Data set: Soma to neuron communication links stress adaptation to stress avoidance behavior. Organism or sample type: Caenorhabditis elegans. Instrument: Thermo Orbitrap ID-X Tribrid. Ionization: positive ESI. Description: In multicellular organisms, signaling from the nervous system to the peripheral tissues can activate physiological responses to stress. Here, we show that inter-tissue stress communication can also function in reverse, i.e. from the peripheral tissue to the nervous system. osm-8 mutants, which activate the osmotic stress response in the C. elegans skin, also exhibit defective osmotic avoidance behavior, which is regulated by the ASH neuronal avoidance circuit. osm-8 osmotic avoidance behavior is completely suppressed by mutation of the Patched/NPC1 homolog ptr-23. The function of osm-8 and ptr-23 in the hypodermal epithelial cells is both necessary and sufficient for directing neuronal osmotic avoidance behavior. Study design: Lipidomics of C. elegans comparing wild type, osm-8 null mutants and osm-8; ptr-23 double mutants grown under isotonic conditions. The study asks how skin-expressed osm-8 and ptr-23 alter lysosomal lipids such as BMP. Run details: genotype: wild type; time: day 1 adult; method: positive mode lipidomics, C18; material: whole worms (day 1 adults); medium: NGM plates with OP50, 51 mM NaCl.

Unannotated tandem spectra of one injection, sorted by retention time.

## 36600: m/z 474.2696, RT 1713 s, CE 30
{(74.096, 83) | (79.882, 64) | (88.112, 100) | (183.104, 68) | (228.953, 63)}

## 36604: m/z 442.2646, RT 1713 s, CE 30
{(88.112, 96) | (99.921, 87) | (176.963, 100) | (321.027, 98) | (400.750, 92)}

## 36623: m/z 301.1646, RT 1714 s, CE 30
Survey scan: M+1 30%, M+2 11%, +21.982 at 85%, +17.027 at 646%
{(62.964, 96) | (72.958, 86) | (80.116, 88) | (87.888, 76) | (101.060, 88) | (103.018, 76) | (109.101, 92) | (113.106, 84) | (115.132, 76) | (120.986, 78) | (129.160, 84) | (134.117, 74) | (152.901, 80) | (180.165, 100) | (181.838, 83) | (198.120, 74) | (207.896, 81) | (227.830, 78) | (231.964, 86) | (234.266, 91) | (263.919, 86) | (273.300, 77)}

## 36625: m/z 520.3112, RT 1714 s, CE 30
{(59.060, 62) | (88.112, 100) | (93.053, 65) | (97.065, 62) | (99.044, 76) | (379.663, 64) | (480.928, 59)}

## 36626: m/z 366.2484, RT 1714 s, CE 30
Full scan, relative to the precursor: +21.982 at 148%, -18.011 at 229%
{(82.584, 82) | (123.080, 100) | (204.466, 86)}

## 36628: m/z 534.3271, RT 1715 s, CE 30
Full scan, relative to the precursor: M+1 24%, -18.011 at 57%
{(153.894, 83) | (170.083, 90) | (184.073, 90) | (459.705, 100) | (481.726, 89)}

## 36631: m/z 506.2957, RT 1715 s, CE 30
{(77.923, 43) | (88.112, 100) | (97.065, 50) | (101.059, 38) | (116.872, 40) | (233.776, 39)}

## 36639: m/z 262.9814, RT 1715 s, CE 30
{(55.978, 18) | (58.500, 14) | (71.825, 17) | (74.382, 17) | (81.258, 16) | (92.495, 20) | (104.992, 100) | (112.507, 15) | (128.413, 17) | (169.087, 21) | (174.453, 18)}

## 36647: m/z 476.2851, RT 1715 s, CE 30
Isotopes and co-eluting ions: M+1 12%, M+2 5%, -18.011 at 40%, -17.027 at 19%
{(59.060, 100) | (95.085, 79) | (97.065, 65) | (102.127, 72) | (113.059, 78) | (321.316, 73)}

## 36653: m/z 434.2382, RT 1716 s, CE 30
{(59.060, 40) | (74.096, 70) | (88.112, 100) | (97.065, 37) | (99.044, 37) | (113.098, 33) | (123.081, 41) | (293.914, 35)}

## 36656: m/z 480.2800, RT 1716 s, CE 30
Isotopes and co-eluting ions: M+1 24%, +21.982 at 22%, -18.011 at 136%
{(97.065, 100) | (97.500, 80) | (147.069, 69) | (200.481, 68) | (212.803, 74)}

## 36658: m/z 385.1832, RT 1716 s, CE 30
{(88.112, 88) | (97.065, 100) | (109.065, 94) | (123.042, 83) | (178.227, 69) | (197.250, 66) | (354.367, 57) | (358.763, 61)}

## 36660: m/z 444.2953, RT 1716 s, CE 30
{(88.112, 100) | (120.993, 29) | (160.935, 30) | (169.085, 37) | (176.860, 32) | (260.943, 30) | (305.670, 32) | (329.778, 34)}

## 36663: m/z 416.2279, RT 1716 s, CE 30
{(74.096, 76) | (88.112, 100) | (231.884, 59) | (361.751, 59)}

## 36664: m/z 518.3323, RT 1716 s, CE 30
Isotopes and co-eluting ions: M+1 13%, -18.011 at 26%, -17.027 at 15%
{(67.049, 64) | (71.622, 62) | (74.155, 62) | (88.112, 100) | (317.557, 62)}

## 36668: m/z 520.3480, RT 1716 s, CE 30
{(88.112, 100) | (117.976, 62) | (123.080, 73) | (234.199, 59) | (275.114, 71) | (458.787, 60)}

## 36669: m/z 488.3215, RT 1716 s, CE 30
{(59.060, 85) | (70.918, 64) | (88.112, 82) | (97.065, 100) | (102.127, 57) | (113.060, 78) | (123.080, 68) | (148.015, 63)}

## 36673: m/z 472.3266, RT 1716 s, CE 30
{(59.061, 100) | (159.114, 85) | (166.841, 94) | (192.940, 96)}

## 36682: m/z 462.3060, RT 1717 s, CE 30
{(59.060, 46) | (88.112, 100) | (97.064, 39) | (99.044, 59) | (102.127, 57) | (123.080, 47) | (207.250, 39) | (240.178, 32)}

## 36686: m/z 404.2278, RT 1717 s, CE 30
{(59.060, 31) | (71.675, 30) | (74.635, 33) | (84.565, 37) | (88.112, 100) | (92.468, 32) | (123.082, 37) | (185.432, 34)}

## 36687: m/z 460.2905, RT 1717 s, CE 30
{(59.060, 57) | (74.096, 46) | (88.112, 100) | (102.128, 48) | (119.085, 56)}

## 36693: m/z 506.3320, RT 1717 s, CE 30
{(59.060, 32) | (88.112, 100) | (97.065, 35) | (99.044, 41) | (181.923, 30) | (217.210, 30)}

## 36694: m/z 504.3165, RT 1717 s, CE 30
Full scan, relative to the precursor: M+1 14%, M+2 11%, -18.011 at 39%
{(88.112, 100) | (174.877, 37) | (203.165, 36) | (441.970, 36) | (496.209, 34)}

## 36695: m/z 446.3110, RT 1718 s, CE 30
{(88.112, 100) | (92.047, 47) | (113.060, 48) | (129.110, 43) | (133.158, 46) | (179.998, 46) | (230.198, 48) | (402.389, 44)}

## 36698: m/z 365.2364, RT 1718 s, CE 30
{(58.236, 100) | (59.516, 100) | (68.636, 91) | (103.821, 85) | (119.057, 93) | (184.995, 96) | (199.990, 94) | (209.687, 89)}

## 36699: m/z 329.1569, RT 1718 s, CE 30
{(83.116, 98) | (88.936, 90) | (136.937, 84) | (173.085, 85) | (255.118, 100)}

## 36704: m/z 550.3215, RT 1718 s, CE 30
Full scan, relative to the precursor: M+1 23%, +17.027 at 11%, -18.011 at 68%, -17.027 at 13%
{(65.176, 100) | (79.775, 81) | (198.981, 85) | (380.309, 86) | (395.618, 87)}

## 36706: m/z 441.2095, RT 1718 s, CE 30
{(85.896, 96) | (231.191, 94) | (239.790, 100) | (289.896, 87)}

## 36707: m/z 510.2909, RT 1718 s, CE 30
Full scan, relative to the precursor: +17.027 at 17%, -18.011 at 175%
{(77.183, 100) | (92.137, 93)}

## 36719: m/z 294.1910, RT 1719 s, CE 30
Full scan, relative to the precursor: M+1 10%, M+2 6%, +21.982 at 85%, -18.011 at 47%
{(104.928, 98) | (166.088, 100)}
